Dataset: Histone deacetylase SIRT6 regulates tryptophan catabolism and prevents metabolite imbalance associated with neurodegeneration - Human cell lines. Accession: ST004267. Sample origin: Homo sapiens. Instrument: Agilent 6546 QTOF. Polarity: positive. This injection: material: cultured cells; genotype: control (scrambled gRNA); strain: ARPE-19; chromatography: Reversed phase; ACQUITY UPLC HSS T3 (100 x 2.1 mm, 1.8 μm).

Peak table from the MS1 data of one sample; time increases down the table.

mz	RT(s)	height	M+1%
966.980	1087	3.6e4	96
745.250	1087	2.4e4	40
645.324	1087	1.7e4	76
801.451	1087	1.6e4	-
980.993	1087	1.5e4	92
826.062	1088	2.7e4	52
152.478	1088	2.7e4	29
826.731	1088	2.2e4	-
181.978	1088	1.8e4	-
125.964	1088	1.6e4	-
149.988	1089	8.7e4	13
788.462	1089	8.4e4	64
140.951	1089	4.7e4	-
96.011	1089	3.4e4	-
704.691	1089	2.4e4	-
504.319	1089	1.7e4	-
116.524	1089	1.6e4	-
108.961	1089	1.5e4	-
919.492	1090	9.6e4	97
946.953	1090	2.3e4	-
367.142	1090	2.0e4	-
891.658	1090	2.0e4	-
772.044	1090	1.9e4	100
274.092	1090	1.7e4	-
292.102	1092	5.5e4	-
348.070	1092	3.3e4	-
930.482	1092	3.3e4	-
933.507	1092	2.6e4	103
918.686	1092	2.4e4	61
910.486	1092	1.9e4	-
826.397	1093	3.5e4	-
941.474	1093	1.8e4	103
934.510	1093	1.8e4	-
885.408	1093	1.7e4	-
613.330	1094	3.8e4	89
575.283	1094	3.1e4	30
454.155	1094	2.9e4	23
875.396	1094	2.9e4	123
644.990	1094	1.7e4	-
939.015	1094	1.4e4	-
